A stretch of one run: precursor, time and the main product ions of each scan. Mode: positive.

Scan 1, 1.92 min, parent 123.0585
Peak,m/z,RA (%)
1,123.0584,100
2,107.0625,5
3,106.0299,12
4,105.0418,5
5,96.0488,32
6,80.0518,96
7,78.0390,4

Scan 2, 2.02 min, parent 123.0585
Peak,m/z,RA (%)
1,123.0593,100
2,96.0466,28
3,80.0526,77

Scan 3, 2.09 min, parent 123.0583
Peak,m/z,RA (%)
1,123.0582,99
2,96.0487,15
3,80.0535,100
4,79.0416,8
5,78.0377,7

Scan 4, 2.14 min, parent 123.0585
Peak,m/z,RA (%)
1,123.0583,100
2,105.0482,9
3,96.0485,17
4,80.0523,88
5,78.0318,5

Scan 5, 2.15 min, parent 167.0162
Peak,m/z,RA (%)
1,152.0378,8
2,122.1000,8
3,102.9739,24
4,97.9946,5
5,91.0543,5
6,84.9640,100

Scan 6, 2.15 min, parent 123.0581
Peak,m/z,RA (%)
1,123.0588,72
2,121.0429,6
3,97.0015,5
4,96.0483,12
5,90.9467,5
6,80.0532,100
7,79.0417,5

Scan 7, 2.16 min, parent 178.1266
Peak,m/z,RA (%)
1,178.1233,33
2,174.0329,4
3,151.0417,5
4,150.0200,7
5,147.0513,7
6,147.0007,9
7,135.1061,6
8,132.0079,5
9,131.0276,13
10,128.9567,7
11,123.0158,6
12,121.0371,4
13,119.0545,61
14,115.0549,4
15,98.9879,7
16,95.0904,5
17,95.0110,7
18,92.0598,4
19,91.0571,100
20,90.9474,6

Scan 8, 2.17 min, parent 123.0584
Peak,m/z,RA (%)
1,123.0591,100
2,96.0485,22
3,95.0623,5
4,80.0755,8
5,80.0532,69
6,78.0394,5

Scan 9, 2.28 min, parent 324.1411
Peak,m/z,RA (%)
1,249.1015,4
2,247.1224,62
3,215.1401,4
4,207.1396,4
5,200.0756,11
6,189.0713,6
7,175.0750,17
8,173.0644,7
9,164.1118,4
10,157.0147,4
11,156.0580,4
12,135.0585,9
13,134.0504,100
14,133.0650,6
15,128.0620,8
16,122.0927,8
17,120.0823,6
18,113.0759,6
19,108.0713,49
20,106.0547,17
21,105.0738,7
22,93.0619,7
23,91.0575,6
24,86.0984,5
25,84.0840,6
26,81.0474,5
27,79.0576,11

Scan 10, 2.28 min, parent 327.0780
Peak,m/z,RA (%)
1,248.1236,9
2,247.1218,100
3,216.1005,4
4,215.0935,6
5,200.0719,9
6,175.0766,27
7,172.0775,4
8,139.0506,5
9,135.0523,4
10,134.0505,94
11,133.0657,4
12,108.0713,29
13,107.0628,12
14,106.0556,11
15,93.0641,5
16,86.0988,7
17,82.0321,11

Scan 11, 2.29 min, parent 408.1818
Peak,m/z,RA (%)
1,408.1808,11
2,230.1160,7
3,229.1479,7
4,221.1230,7
5,213.1464,11
6,184.0752,100
7,159.0826,9
8,151.0808,12
9,137.0663,7
10,136.0693,8
11,134.0645,11
12,133.0663,10
13,125.0032,58
14,123.0854,10
15,119.0913,11
16,119.0523,9
17,115.0576,7
18,109.1056,10
19,109.0680,13
20,105.0717,13
21,104.1098,31
22,98.9885,21
23,97.0687,8
24,86.1000,78
25,85.0826,8
26,85.0480,7
27,84.0829,12
28,84.0479,9

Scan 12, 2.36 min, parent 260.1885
Peak,m/z,RA (%)
1,260.1894,15
2,144.1024,4
3,109.0707,8
4,109.0268,4
5,105.0428,5
6,97.0683,8
7,91.0582,7
8,85.0320,100
9,81.0733,16
10,81.0370,4
11,79.0578,5

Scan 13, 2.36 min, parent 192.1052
Peak,m/z,RA (%)
1,192.1050,100
2,181.0744,8
3,164.0747,2
4,150.0930,28
5,149.0881,12
6,148.0760,3
7,144.0286,2
8,139.0684,2
9,135.1228,2
10,134.0638,13
11,132.0854,3
12,131.0764,2
13,130.0744,2
14,122.1001,5
15,122.0647,2
16,120.0862,2
17,117.0730,2
18,115.0487,2
19,109.0868,2
20,108.0821,17
21,107.0770,5
22,107.0518,2
23,106.0690,3
24,105.0738,9
25,95.0886,2
26,91.0566,6
27,79.0570,2
28,77.0387,2

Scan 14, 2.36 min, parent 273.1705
Peak,m/z,RA (%)
1,273.1693,100
2,271.1610,10
3,192.1179,4
4,179.0793,4
5,169.0940,5
6,165.0527,4
7,149.1004,6
8,144.0572,8
9,135.0829,6
10,133.1040,5
11,133.0706,7
12,123.0805,7
13,121.1056,11
14,121.0610,4
15,115.0355,4
16,113.0592,4
17,111.0843,5
18,109.0658,12
19,105.0447,5
20,100.0863,4
21,97.0665,5
22,95.0899,6
23,95.0547,11
24,93.0719,7
25,91.0570,14
26,84.0830,12
27,83.0514,7
28,81.0721,8

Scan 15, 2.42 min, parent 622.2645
Peak,m/z,RA (%)
1,619.3357,8
2,450.1922,6
3,365.2033,8
4,309.1715,7
5,185.0786,17
6,184.0764,100
7,183.1159,7
8,179.0895,6
9,147.0829,9
10,131.0890,8
11,125.0032,36
12,120.0832,8
13,117.0736,9
14,116.0517,6
15,111.0488,8
16,109.0674,10
17,107.0539,11
18,105.0717,12
19,104.1100,28
20,99.0488,10
21,98.9894,10
22,91.0590,19
23,86.0993,49
24,84.0840,6
25,83.0515,13
26,81.0765,11
27,81.0363,13
28,79.0573,13

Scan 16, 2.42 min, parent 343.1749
Peak,m/z,RA (%)
1,343.1736,32
2,187.1227,22
3,173.1014,29
4,170.1102,20
5,167.0727,32
6,165.0927,41
7,160.0452,29
8,149.0630,27
9,144.1018,26
10,133.1098,30
11,128.0567,29
12,123.0839,84
13,119.0881,25
14,109.0689,26
15,108.0560,21
16,107.0875,72
17,106.0680,50
18,105.0725,22
19,97.0677,100
20,95.0893,38
21,95.0539,43
22,94.0686,26
23,93.0757,31
24,91.0572,85
25,85.0323,43
26,84.0859,20
27,81.0731,57
28,79.0558,59

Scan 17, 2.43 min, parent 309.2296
Peak,m/z,RA (%)
1,307.1497,7
2,251.1331,6
3,245.1061,16
4,218.0330,6
5,184.0826,5
6,175.1127,7
7,173.0651,11
8,163.0650,11
9,156.0803,100
10,156.0155,30
11,155.0710,5
12,154.0644,22
13,145.0663,7
14,143.0938,5
15,141.0558,8
16,137.0505,5
17,123.0839,5
18,110.0627,8
19,108.0479,58
20,105.0736,8
21,93.0564,6
22,92.0537,37
23,91.0567,7
24,86.0340,5
25,85.0319,15
26,83.0544,6
27,81.0715,8
28,80.0532,8

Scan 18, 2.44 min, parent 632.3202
Peak,m/z,RA (%)
1,632.3232,9
2,614.3107,6
3,311.0834,35
4,245.1028,5
5,185.0824,10
6,184.0766,100
7,156.0798,25
8,156.0138,4
9,125.0031,41
10,120.0840,4
11,108.0477,13
12,104.1092,25
13,92.0527,7
14,87.1049,4
15,86.0999,41
16,79.0587,5

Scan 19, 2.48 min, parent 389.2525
Peak,m/z,RA (%)
1,389.2516,100
2,387.2318,9
3,293.2030,3
4,282.2259,3
5,206.1437,3
6,205.1337,22
7,181.0912,2
8,173.0637,3
9,172.9618,2
10,162.1357,3
11,150.1014,3
12,139.0806,3
13,139.0452,3
14,130.0721,3
15,129.0732,4
16,123.0824,10
17,121.0662,4
18,119.0559,3
19,117.0715,5
20,111.0484,3
21,110.0713,4
22,109.0913,3
23,105.0740,4
24,98.0623,5
25,95.0890,4
26,91.0576,3
27,83.0521,4
28,79.0601,3

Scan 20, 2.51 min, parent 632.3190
Peak,m/z,RA (%)
1,632.3254,8
2,184.0762,100
3,125.0029,35
4,104.1101,27
5,98.9877,10
6,86.0999,50

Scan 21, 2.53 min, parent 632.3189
Peak,m/z,RA (%)
1,632.3224,6
2,256.0949,4
3,185.0823,6
4,184.0763,100
5,125.0031,27
6,105.1127,5
7,104.1101,26
8,86.1001,40

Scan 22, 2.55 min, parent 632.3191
Peak,m/z,RA (%)
1,256.0948,6
2,184.0767,100
3,125.0028,22
4,104.1102,20
5,98.9876,4
6,86.0997,34

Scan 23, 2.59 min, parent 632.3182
Peak,m/z,RA (%)
1,632.3181,12
2,289.1769,4
3,256.0972,6
4,185.0797,8
5,184.0774,100
6,137.0617,6
7,133.1053,4
8,125.0032,29
9,123.0820,5
10,123.0445,4
11,120.0852,6
12,104.1097,24
13,99.0502,7
14,98.9908,5
15,97.0689,7
16,95.0563,4
17,91.0572,6
18,86.0992,57
19,85.0329,5
20,81.0731,6
21,79.0578,5

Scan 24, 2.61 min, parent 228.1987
Peak,m/z,RA (%)
1,228.1958,9
2,211.1739,10
3,175.1513,11
4,164.1279,6
5,164.0535,6
6,151.1514,6
7,151.1192,6
8,142.1698,8
9,128.0685,6
10,123.1216,12
11,121.1042,7
12,119.0900,19
13,119.0572,8
14,109.1025,19
15,106.0474,6
16,105.0714,6
17,100.0760,8
18,97.1052,6
19,96.0918,10
20,95.0889,73
21,94.9581,7
22,93.0721,21
23,91.0572,14
24,85.0681,10
25,83.0903,6
26,81.0740,100
27,79.0575,46
28,79.0274,7

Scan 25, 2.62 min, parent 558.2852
Peak,m/z,RA (%)
1,555.3138,17
2,542.3282,17
3,295.1519,13
4,184.0757,100
5,169.0976,15
6,157.1051,13
7,143.0878,15
8,141.0722,15
9,133.1033,17
10,131.0880,23
11,129.0728,31
12,125.0026,62
13,123.0845,21
14,121.0704,13
15,119.0879,22
16,117.0737,37
17,105.0729,43
18,104.1113,29
19,98.9879,47
20,95.0878,14
21,93.0740,31
22,91.0579,64
23,86.0993,65
24,84.0826,23
25,82.0689,16
26,81.0745,20
27,81.0355,14
28,79.0578,77

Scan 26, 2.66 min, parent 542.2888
Peak,m/z,RA (%)
1,540.3740,21
2,524.2836,52
3,197.1325,21
4,184.0765,100
5,169.1014,24
6,157.1040,23
7,143.0871,45
8,137.0983,20
9,131.0893,26
10,129.0716,47
11,128.0692,26
12,125.0009,32
13,123.0834,42
14,121.1042,23
15,119.0884,31
16,118.0786,23
17,117.0724,21
18,107.0879,23
19,105.0736,50
20,104.1103,83
21,98.9873,64
22,93.0726,54
23,91.0583,96
24,87.0993,22
25,86.1003,55
26,85.0327,21
27,81.0731,91
28,79.0581,81

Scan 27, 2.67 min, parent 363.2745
Peak,m/z,RA (%)
1,363.2791,9
2,361.1993,5
3,251.1560,5
4,189.0281,6
5,184.0764,5
6,172.9953,9
7,171.0170,100
8,157.0023,7
9,156.0236,10
10,155.0214,31
11,154.0049,5
12,153.0061,17
13,144.0860,4
14,139.0284,7
15,138.9929,6
16,137.0124,24
17,133.1044,4
18,131.0856,7
19,121.1031,5
20,121.0168,10
21,119.0880,6
22,105.0501,7
23,79.0578,8
24,75.0299,10

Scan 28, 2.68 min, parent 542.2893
Peak,m/z,RA (%)
1,524.2722,23
2,401.2773,25
3,383.2578,32
4,367.2082,17
5,184.0756,52
6,147.1188,21
7,144.0955,16
8,143.0889,19
9,133.1031,22
10,131.0878,27
11,129.0750,23
12,128.0656,16
13,125.0029,62
14,123.0826,58
15,123.0473,18
16,119.0898,31
17,117.0756,17
18,107.0868,17
19,107.0507,28
20,105.0742,45
21,104.1107,29
22,98.9871,24
23,97.0680,30
24,95.0885,21
25,95.0522,25
26,91.0570,100
27,86.1000,34
28,79.0559,41

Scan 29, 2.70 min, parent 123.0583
Peak,m/z,RA (%)
1,123.0583,100
2,95.0926,8
3,91.0582,6
4,82.0422,7
5,81.0738,8
6,81.0560,4
7,80.0521,60

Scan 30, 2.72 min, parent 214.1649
Peak,m/z,RA (%)
1,117.0756,6
2,99.0676,5
3,97.0361,5
4,95.0197,11
5,93.0402,5
6,91.0583,4
7,85.0510,7
8,80.0261,10
9,79.0242,100
10,77.0425,4
11,77.0074,16
12,75.0301,7

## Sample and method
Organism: Mus musculus
Instrument: maXis
Material: heart tissue
Health: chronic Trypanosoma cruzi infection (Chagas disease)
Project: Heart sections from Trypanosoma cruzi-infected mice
